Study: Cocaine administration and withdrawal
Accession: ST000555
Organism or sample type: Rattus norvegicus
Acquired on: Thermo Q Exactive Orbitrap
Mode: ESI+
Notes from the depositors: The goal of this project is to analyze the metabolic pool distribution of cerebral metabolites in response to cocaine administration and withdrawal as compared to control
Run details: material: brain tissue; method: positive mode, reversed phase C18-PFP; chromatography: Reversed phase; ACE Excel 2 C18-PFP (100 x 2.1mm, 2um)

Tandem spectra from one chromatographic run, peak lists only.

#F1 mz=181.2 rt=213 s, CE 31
Ion at 132.1, int. 3
Ion at 133.2, int. 61
Ion at 134.1, int. 100
Ion at 135.1, int. 24
Ion at 149.0, int. 31
Ion at 161.1, int. 2
Ion at 162.1, int. 4
Ion at 163.1, int. 4

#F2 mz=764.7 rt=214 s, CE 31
Ion at 304.8, int. 20
Ion at 452.5, int. 19
Ion at 608.4, int. 100
Ion at 609.4, int. 28
Ion at 644.8, int. 24
Ion at 645.6, int. 15
Ion at 678.6, int. 15
Ion at 685.0, int. 59
Ion at 701.6, int. 20
Ion at 707.4, int. 15
Ion at 708.5, int. 59
Ion at 709.2, int. 24
Ion at 717.9, int. 35
Ion at 737.0, int. 17

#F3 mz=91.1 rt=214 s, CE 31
Ion at 57.2, int. 4
Ion at 59.0, int. 79
Ion at 61.0, int. 7
Ion at 62.9, int. 46
Ion at 72.3, int. 83
Ion at 73.1, int. 100
Ion at 91.3, int. 6

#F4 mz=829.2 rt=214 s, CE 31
Ion at 647.5, int. 7
Ion at 687.6, int. 4
Ion at 707.6, int. 14
Ion at 708.3, int. 15
Ion at 712.4, int. 11
Ion at 753.1, int. 42
Ion at 779.3, int. 4
Ion at 781.5, int. 60
Ion at 783.2, int. 3
Ion at 796.5, int. 4
Ion at 798.7, int. 8
Ion at 803.3, int. 100
Ion at 810.9, int. 7
Ion at 812.5, int. 30

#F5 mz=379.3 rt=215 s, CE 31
Ion at 244.0, int. 4
Ion at 245.2, int. 5
Ion at 273.5, int. 2
Ion at 360.2, int. 2
Ion at 361.1, int. 2
Ion at 362.2, int. 67
Ion at 370.6, int. 100
Ion at 371.4, int. 3

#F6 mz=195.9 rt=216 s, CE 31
Ion at 163.9, int. 100
Ion at 177.1, int. 3
Ion at 178.1, int. 5

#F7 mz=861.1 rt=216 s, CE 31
Ion at 647.4, int. 6
Ion at 748.5, int. 27
Ion at 752.9, int. 13
Ion at 788.9, int. 10
Ion at 793.6, int. 42
Ion at 817.2, int. 10
Ion at 821.8, int. 56
Ion at 834.4, int. 8
Ion at 839.2, int. 23
Ion at 840.3, int. 7
Ion at 843.0, int. 31
Ion at 843.8, int. 100
Ion at 846.1, int. 7
Ion at 846.9, int. 23

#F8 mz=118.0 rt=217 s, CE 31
Ion at 72.1, int. 100

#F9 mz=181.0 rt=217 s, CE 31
Ion at 132.3, int. 4
Ion at 133.2, int. 61
Ion at 134.2, int. 100
Ion at 135.2, int. 21
Ion at 149.0, int. 35
Ion at 161.0, int. 2
Ion at 162.0, int. 3
Ion at 163.1, int. 8

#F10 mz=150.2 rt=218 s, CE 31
Ion at 107.1, int. 44
Ion at 108.1, int. 2
Ion at 117.2, int. 4
Ion at 120.1, int. 2
Ion at 121.1, int. 26
Ion at 122.2, int. 28
Ion at 123.2, int. 100
Ion at 130.1, int. 11
Ion at 131.1, int. 72
Ion at 132.1, int. 92
Ion at 133.2, int. 25
Ion at 148.4, int. 2
Ion at 150.1, int. 18

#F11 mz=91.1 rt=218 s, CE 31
Ion at 51.3, int. 11
Ion at 59.1, int. 76
Ion at 60.1, int. 13
Ion at 61.5, int. 20
Ion at 62.3, int. 17
Ion at 63.2, int. 19
Ion at 72.1, int. 100
Ion at 73.1, int. 75
Ion at 91.3, int. 18

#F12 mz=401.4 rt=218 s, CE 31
Ion at 251.5, int. 2
Ion at 295.5, int. 3
Ion at 384.3, int. 81
Ion at 392.7, int. 100
Ion at 393.3, int. 5

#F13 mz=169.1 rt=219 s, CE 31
Ion at 123.2, int. 3
Ion at 137.0, int. 24
Ion at 141.1, int. 20
Ion at 150.1, int. 88
Ion at 151.1, int. 100
Ion at 152.1, int. 2

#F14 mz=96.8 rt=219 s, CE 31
Ion at 55.1, int. 73
Ion at 67.2, int. 15
Ion at 69.0, int. 85
Ion at 79.2, int. 100

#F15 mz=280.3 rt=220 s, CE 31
Ion at 207.2, int. 6
Ion at 219.2, int. 5
Ion at 234.2, int. 100
Ion at 235.2, int. 15
Ion at 236.2, int. 8

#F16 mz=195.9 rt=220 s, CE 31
Ion at 163.9, int. 100
Ion at 177.2, int. 6
Ion at 178.1, int. 8
Ion at 179.1, int. 2

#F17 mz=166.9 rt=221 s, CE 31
Ion at 107.2, int. 4
Ion at 120.1, int. 25
Ion at 121.1, int. 7
Ion at 123.1, int. 7
Ion at 125.2, int. 2
Ion at 134.9, int. 100
Ion at 138.1, int. 8
Ion at 139.2, int. 7
Ion at 148.1, int. 4
Ion at 149.1, int. 31
Ion at 150.1, int. 17
Ion at 152.9, int. 4

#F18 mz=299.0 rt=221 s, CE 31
Ion at 150.1, int. 100

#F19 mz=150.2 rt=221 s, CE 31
Ion at 122.1, int. 12
Ion at 123.2, int. 6
Ion at 130.1, int. 14
Ion at 131.1, int. 91
Ion at 132.1, int. 100
Ion at 133.1, int. 14
Ion at 150.1, int. 22

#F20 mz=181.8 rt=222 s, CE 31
Ion at 133.1, int. 49
Ion at 134.1, int. 100
Ion at 135.1, int. 40
Ion at 136.1, int. 5
Ion at 149.0, int. 3
Ion at 150.1, int. 4
Ion at 160.9, int. 2
Ion at 162.1, int. 3
Ion at 163.1, int. 4
Ion at 164.1, int. 2

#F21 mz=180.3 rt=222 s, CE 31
Ion at 119.2, int. 4
Ion at 121.1, int. 5
Ion at 132.3, int. 5
Ion at 133.2, int. 68
Ion at 134.1, int. 100
Ion at 135.2, int. 21
Ion at 151.1, int. 2
Ion at 161.1, int. 32
Ion at 162.3, int. 17
Ion at 163.2, int. 59

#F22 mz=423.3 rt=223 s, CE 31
Ion at 229.6, int. 3
Ion at 251.6, int. 4
Ion at 273.6, int. 6
Ion at 404.3, int. 5
Ion at 406.2, int. 100
Ion at 414.7, int. 46

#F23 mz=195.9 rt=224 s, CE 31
Ion at 151.0, int. 2
Ion at 163.3, int. 10
Ion at 163.9, int. 100
Ion at 167.1, int. 3
Ion at 177.0, int. 6
Ion at 178.1, int. 9
Ion at 179.1, int. 7

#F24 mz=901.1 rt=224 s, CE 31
Ion at 640.8, int. 24
Ion at 700.0, int. 28
Ion at 717.7, int. 25
Ion at 726.7, int. 67
Ion at 735.6, int. 28
Ion at 783.2, int. 27
Ion at 792.0, int. 33
Ion at 792.6, int. 23
Ion at 860.1, int. 88
Ion at 863.2, int. 42
Ion at 863.8, int. 100
Ion at 866.9, int. 53
Ion at 870.0, int. 26
Ion at 886.6, int. 27

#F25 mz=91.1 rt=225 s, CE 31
Ion at 57.0, int. 5
Ion at 58.6, int. 13
Ion at 59.3, int. 12
Ion at 60.3, int. 2
Ion at 62.1, int. 14
Ion at 63.1, int. 11
Ion at 69.9, int. 5
Ion at 72.1, int. 100
Ion at 73.1, int. 20
Ion at 74.2, int. 15

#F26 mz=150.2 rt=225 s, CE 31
Ion at 104.2, int. 2
Ion at 107.0, int. 5
Ion at 121.1, int. 19
Ion at 122.1, int. 21
Ion at 123.2, int. 77
Ion at 130.1, int. 15
Ion at 131.1, int. 85
Ion at 132.1, int. 100
Ion at 133.1, int. 21
Ion at 148.1, int. 2
Ion at 150.2, int. 20

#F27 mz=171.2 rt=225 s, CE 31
Ion at 72.1, int. 12
Ion at 89.1, int. 100
Ion at 152.1, int. 3
Ion at 153.1, int. 2

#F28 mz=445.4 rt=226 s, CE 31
Ion at 221.1, int. 3
Ion at 229.6, int. 6
Ion at 243.2, int. 2
Ion at 251.6, int. 10
Ion at 273.5, int. 7
Ion at 295.5, int. 9
Ion at 317.6, int. 3
Ion at 339.3, int. 3
Ion at 392.8, int. 3
Ion at 414.9, int. 3
Ion at 428.2, int. 100
Ion at 428.8, int. 21
Ion at 436.7, int. 67

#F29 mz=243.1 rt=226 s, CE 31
Ion at 172.1, int. 100
Ion at 173.2, int. 11
Ion at 198.1, int. 73
Ion at 199.2, int. 12
Ion at 200.1, int. 91
Ion at 201.1, int. 10
Ion at 216.1, int. 16
Ion at 225.2, int. 6
Ion at 226.1, int. 27
Ion at 227.0, int. 4
Ion at 243.1, int. 15

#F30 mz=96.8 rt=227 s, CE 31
Ion at 55.1, int. 47
Ion at 67.1, int. 8
Ion at 68.1, int. 4
Ion at 69.1, int. 77
Ion at 79.1, int. 100
Ion at 96.5, int. 2
